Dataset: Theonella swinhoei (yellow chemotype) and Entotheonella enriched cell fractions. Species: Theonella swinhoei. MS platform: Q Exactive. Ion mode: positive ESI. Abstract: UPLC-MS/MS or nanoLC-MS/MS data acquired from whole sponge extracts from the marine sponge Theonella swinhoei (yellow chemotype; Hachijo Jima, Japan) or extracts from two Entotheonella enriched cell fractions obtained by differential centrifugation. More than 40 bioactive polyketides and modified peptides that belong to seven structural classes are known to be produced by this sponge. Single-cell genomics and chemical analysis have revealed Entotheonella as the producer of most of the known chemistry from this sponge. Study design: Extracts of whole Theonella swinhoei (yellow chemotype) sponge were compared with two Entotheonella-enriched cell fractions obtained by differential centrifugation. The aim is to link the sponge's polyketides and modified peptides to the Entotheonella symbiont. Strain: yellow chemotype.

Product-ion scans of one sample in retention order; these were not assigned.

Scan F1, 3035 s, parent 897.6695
strong (>30%): 133.086 149.024 175.133 184.073 225.043 255.232 259.169 299.062 307.263 775.610
medium (5-30%): 157.122 167.055 203.107 227.200 233.174 256.235 278.284 285.009 355.070 359.029 361.025 413.265

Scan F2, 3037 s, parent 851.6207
strong (>30%): 167.056 225.043 227.200 285.009 299.062 355.070 356.070 359.028 360.029
medium (5-30%): 133.086 149.023 157.122 175.133 184.073 223.063 286.010 300.062 303.020 307.263 357.068 361.026 849.724

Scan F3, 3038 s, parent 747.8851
strong (>30%): 175.133 184.073 233.175
medium (5-30%): 157.122 195.003 199.169 227.200 285.009 286.010 287.007 299.062 301.059 307.263 309.278 355.070 356.070 357.068 358.069 359.028 360.028 361.026 575.503

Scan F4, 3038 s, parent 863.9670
strong (>30%): 184.073 225.043 227.200 233.175 278.284 285.009 299.062 307.263 355.071 359.028
medium (5-30%): 223.063 239.095 299.257 300.063 301.001 308.267 309.277 313.274 323.258 344.975 464.314 475.396

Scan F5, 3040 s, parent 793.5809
strong (>30%): 115.076 117.091 133.086 175.133 184.073 227.201 269.247 283.263 793.581
medium (5-30%): 113.060 130.159 149.023 157.122 199.170 213.185 228.204 233.175 255.232 278.284 299.062 307.263 366.210

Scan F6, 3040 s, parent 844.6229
strong (>30%): 175.133 278.284 307.263 399.180 451.375 452.379 455.243
medium (5-30%): 184.073 225.042 227.200 233.174 279.288 290.283 299.062 308.267 309.278 323.258 359.029 400.184 453.380 511.305 546.525

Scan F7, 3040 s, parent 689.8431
strong (>30%): 184.073 199.169 227.200 255.232 283.263
medium (5-30%): 149.023 157.122 175.133 233.174 278.284 290.284
weak (<5%): 264.268 279.288 282.278 291.286 292.298 301.142 307.262 413.264

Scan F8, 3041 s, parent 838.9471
strong (>30%): 227.200 228.204 451.375
medium (5-30%): 175.133 184.073 233.175 299.061 307.263 309.279 310.282 327.289 563.504
weak (<5%): 199.169 225.043 229.207 278.284 313.273 355.069 359.028 449.384 450.383 551.502

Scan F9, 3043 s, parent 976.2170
strong (>30%): 149.024 157.122 167.055 173.060 175.133 184.073 225.043 227.200 239.093 259.170 278.284 299.062 307.263 313.272 355.068 359.028 399.178 459.419 499.240 513.348
medium (5-30%): 285.008 500.242

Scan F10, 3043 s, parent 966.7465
strong (>30%): 227.200 309.279
medium (5-30%): 89.060 95.086 228.204 310.282
weak (<5%): 67.055 69.071 73.048 81.071 83.086 87.045 91.058 97.102 109.102 113.060 117.091 133.086 285.010 299.061

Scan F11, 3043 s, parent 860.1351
strong (>30%): 119.086 133.086 149.023 157.122 175.133 184.073 225.043 227.200 233.175 278.284 299.062 307.263 400.116
medium (5-30%): 121.102 123.117 167.056 173.060 223.063 228.204 285.009 355.070 359.029

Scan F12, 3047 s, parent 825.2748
strong (>30%): 675.423 676.427
medium (5-30%): 175.133 184.073 191.001 225.043 227.200 228.204 233.174 255.232 278.284 299.062 307.263 313.273 327.290 677.429
weak (<5%): 219.211 256.235 355.070 413.266 537.490 563.502

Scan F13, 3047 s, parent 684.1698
strong (>30%): 149.023 175.133 457.264 604.527 605.531 682.405
medium (5-30%): 157.122 177.074 227.200 233.175 270.279 278.284 282.279 285.010 299.061 355.070 357.188 359.028 416.147 458.268 488.329 588.495

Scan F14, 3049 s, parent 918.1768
strong (>30%): 399.180 455.243 511.306
medium (5-30%): 149.023 219.174 400.183 456.246 512.309 567.368
weak (<5%): 133.086 149.060 163.112 175.133 184.073 220.178 227.200 251.128 299.062 307.262 547.234 581.239 623.431

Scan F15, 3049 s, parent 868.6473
strong (>30%): 133.086 149.024 175.133 184.073 225.043 227.201 255.232 299.062 307.263 313.274
medium (5-30%): 121.102 123.117 133.065 135.081 135.117 145.101 157.122 167.056 226.941 278.283 285.010 359.029

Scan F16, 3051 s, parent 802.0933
strong (>30%): 149.023 150.113 301.141 413.266
medium (5-30%): 113.060 115.076 117.091 119.086 132.102 133.086 150.027 157.122 167.034 175.133 189.016 219.174 227.201 299.062 414.269
weak (<5%): 151.028 171.005 184.073

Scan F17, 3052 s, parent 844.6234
strong (>30%): 175.133 184.073 278.284 307.263 399.180 455.243
medium (5-30%): 177.113 225.042 227.200 233.175 279.288 299.062 308.266 309.277 323.258 355.072 359.028 400.182 452.381 511.307 546.524 676.429

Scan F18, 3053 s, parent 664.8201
strong (>30%): 278.284
medium (5-30%): 175.133 227.201 264.269 279.287 292.300 359.028 416.147 457.264 523.472
weak (<5%): 157.122 233.174 265.272 266.284 280.290 293.303 296.294 376.252 495.266 521.456 524.476

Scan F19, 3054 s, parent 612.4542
strong (>30%): 175.133 227.201 499.240
medium (5-30%): 149.023 157.122 184.073 228.204 233.175 239.095 285.010 286.010 299.062 300.062 355.070 356.071 357.069 443.177 445.312 473.304 500.244 501.336 557.398

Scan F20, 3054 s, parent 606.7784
strong (>30%): 157.122 175.133 195.084 233.175 358.196 430.217
medium (5-30%): 133.086 149.023 184.073 227.201 255.232 302.133 303.087 343.172 357.187 359.199 371.203 386.227 389.160 431.221 479.274 587.551

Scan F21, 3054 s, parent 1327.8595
strong (>30%): 119.086 675.423
medium (5-30%): 120.089 184.073 278.284 676.426
weak (<5%): 95.086 111.044 113.060 121.092 129.055 133.065 135.081 279.287 677.430

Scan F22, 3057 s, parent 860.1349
strong (>30%): 119.086 133.086 149.023 157.122 175.133 184.073 225.043 227.201 299.062 307.263
medium (5-30%): 121.101 123.117 135.117 167.056 173.060 223.063 233.175 278.284 285.010 323.258 355.070 359.028

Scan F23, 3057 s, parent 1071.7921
strong (>30%): 149.023 184.073 225.043 278.284 285.009 299.062 355.069 359.028 416.148 457.264
medium (5-30%): 167.056 173.060 175.133 223.063 239.095 279.288 307.263 464.314 495.266 551.330 604.529 675.425

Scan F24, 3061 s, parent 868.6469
strong (>30%): 133.086 149.023 157.122 175.133 184.073 227.200 233.174 255.232 299.062 307.263
medium (5-30%): 121.101 123.117 133.065 167.056 173.133 217.105 225.043 278.284 308.266 313.274 359.028 464.314

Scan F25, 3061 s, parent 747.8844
strong (>30%): 175.133 184.073 227.201
medium (5-30%): 157.122 173.133 185.077 195.003 233.175 241.216 255.232 269.247 283.263 285.009 299.061 307.263 355.070 357.068 359.028 361.026 464.313
weak (<5%): 360.029 575.502

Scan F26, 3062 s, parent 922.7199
strong (>30%): 227.200 309.279
medium (5-30%): 95.086 228.204 310.282
weak (<5%): 67.055 69.071 71.086 73.048 81.070 83.086 89.060 91.058 97.102 109.102 149.023 283.263 285.010 299.061 359.028

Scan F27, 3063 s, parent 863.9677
strong (>30%): 184.073 225.043 227.201 233.175 255.232 285.010 299.062 299.258 301.001 307.263 355.070 359.027 369.263 464.313
medium (5-30%): 239.094 278.284 309.278 313.273 493.386 675.425 679.465 737.499

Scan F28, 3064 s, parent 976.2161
strong (>30%): 184.073 225.043 227.201 299.061 307.263
medium (5-30%): 135.117 149.024 157.122 167.055 173.060 173.133 175.133 239.095 278.284 285.008 300.062 325.272 355.070 359.028 464.314 474.317 513.352

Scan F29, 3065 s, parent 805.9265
strong (>30%): 301.141 413.266 414.269
medium (5-30%): 173.132 175.133 184.073 227.200 233.175 255.232 299.062 302.144 307.263 415.273 464.313
weak (<5%): 189.017 225.043 228.204 285.009 309.279 340.321 355.070 359.028

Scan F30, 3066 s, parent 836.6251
strong (>30%): 175.133 184.073 227.201 255.232 307.263
medium (5-30%): 182.190 225.043 228.204 233.175 256.235 285.010 299.061 309.279 313.273 355.069 359.028 464.314 465.170 551.505 604.528 605.535 675.422
